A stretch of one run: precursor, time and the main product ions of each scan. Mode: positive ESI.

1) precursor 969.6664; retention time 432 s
115.075 1
118.098 1
175.131 2
203.111 1
233.174 1
254.102 1
265.166 1
276.179 1
291.223 1
356.975 1
362.344 1
365.808 1
383.081 1
395.203 1
406.772 1
408.237 1
408.289 1
473.793 1
496.763 1
505.799 1
506.018 1
516.267 1
762.258 1
776.048 1
963.765 1
966.690 1
967.642 1
969.668 100

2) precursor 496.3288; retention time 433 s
103.077 2
107.083 2
109.007 2
115.073 2
117.089 3
124.097 2
127.074 2
139.073 2
172.099 3
173.049 2
186.115 4
194.986 2
260.967 2
268.821 2
273.175 2
281.174 2
290.166 2
327.970 2
348.187 2
389.248 2
418.228 2
447.296 4
493.323 5
493.831 3
494.824 2
496.329 100

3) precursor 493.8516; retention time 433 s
117.093 90
119.088 80
131.072 73
175.136 53
182.126 50
197.137 52
213.085 55
220.936 53
233.177 62
234.762 49
246.983 57
257.115 52
268.117 65
288.154 58
301.077 51
305.060 58
313.197 100
319.190 52
327.181 51
389.240 67
397.103 50
409.226 59
429.287 58
446.791 50
464.817 51

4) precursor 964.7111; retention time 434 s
115.075 31
117.092 100
118.095 14
131.070 16
158.062 12
175.132 55
176.137 15
194.104 12
221.142 12
233.176 30
234.180 12
237.126 13
245.096 19
254.098 12
275.228 12
291.209 16
301.135 15
349.260 17
367.279 12
368.287 12
383.684 11
407.293 14
465.340 12
483.870 13
522.356 11
840.270 12
902.386 13
964.703 49

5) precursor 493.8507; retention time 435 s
117.092 55
132.082 62
136.121 58
158.075 54
174.103 71
176.078 68
186.114 54
197.129 65
200.116 73
203.019 72
203.111 67
219.065 58
221.082 57
235.182 57
241.036 68
268.117 63
298.069 62
301.149 81
317.208 54
336.366 61
347.172 77
389.255 100
400.867 66
431.799 65
462.228 58
476.736 55
491.324 57
493.852 55

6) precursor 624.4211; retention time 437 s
331.953 4
393.970 4
413.979 4
455.988 4
475.995 3
477.990 6
540.007 15
541.005 2
558.016 5
622.029 100

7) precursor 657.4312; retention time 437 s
89.060 23
99.081 8
102.062 7
124.079 8
129.090 8
133.083 15
144.082 9
164.095 7
164.922 7
177.121 11
177.166 8
189.019 8
189.071 8
191.091 10
222.794 9
232.137 8
240.087 7
240.950 8
248.013 8
298.073 10
305.162 9
343.142 9
467.376 10
469.215 10
479.273 11
631.711 9
655.318 9
657.431 100

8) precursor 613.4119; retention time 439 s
61.965 40
89.063 34
102.063 37
109.076 37
124.081 46
131.095 54
133.088 100
146.098 42
147.027 50
166.917 43
172.099 37
177.111 58
183.120 34
188.050 41
233.175 62
249.102 40
279.181 35
316.200 36
367.144 37
381.219 35
469.246 42
527.289 35
534.683 40
557.133 37
564.388 37
576.358 36
581.031 45
610.384 37

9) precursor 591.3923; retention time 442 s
86.064 6
89.022 9
114.093 6
117.088 5
124.083 6
129.056 6
133.087 27
149.095 6
153.087 6
187.075 5
202.865 5
232.053 6
237.144 5
250.885 5
254.098 8
268.121 5
271.149 6
293.171 6
311.154 6
367.186 9
388.242 6
418.879 5
430.940 6
445.720 6
481.362 6
506.341 6
582.392 6
591.387 100

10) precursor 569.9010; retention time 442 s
87.043 74
89.060 60
95.087 53
109.107 86
117.091 53
124.080 59
133.089 72
142.957 56
158.080 53
172.099 100
187.115 68
191.126 53
203.193 75
205.100 53
205.151 61
217.101 58
233.077 69
252.150 61
302.151 62
319.237 54
327.220 57
417.769 55
546.340 73
550.284 55
564.388 56
567.301 60
568.025 67
568.353 64

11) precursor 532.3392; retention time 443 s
78.018 9
80.053 6
89.065 6
131.071 6
133.086 6
172.102 6
177.112 12
255.104 6
261.115 6
289.137 7
331.197 6
349.190 6
352.191 6
355.984 6
385.216 7
388.333 6
414.706 6
424.104 6
458.299 6
467.816 6
479.771 7
496.326 63
496.828 23
497.341 10
505.330 8
524.336 6
524.856 7
532.340 100

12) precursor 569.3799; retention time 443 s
89.057 6
90.976 7
113.061 6
126.059 6
131.090 7
147.105 9
147.121 9
155.110 6
164.940 7
166.086 5
171.070 5
172.096 5
189.057 6
231.090 6
260.130 7
261.154 8
268.133 6
269.124 7
274.167 5
333.731 5
343.216 7
344.218 7
349.190 5
380.280 6
461.164 6
468.305 5
556.457 6
569.375 100

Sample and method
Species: Zea mays
Instrument: maXis
Study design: Bacillus subtilis and Bacillus pumilus were inoculated with maize seed coat in soil and agar, and the rhizosphere was extracted with 80% methanol. The design compares inoculated samples with an LB-only control and soil-and-agar background.
Preparation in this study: Rhizosphere extracted with 80% methanol; maXis QTOF, C18 column, positive mode, 5 µL injection.
Method: C18 column, positive mode, maXis
Extract: 80% methanol
Material: maize rhizosphere
Treatment: LB only (control)
Title: 2015 10 05 BacilliInteractions
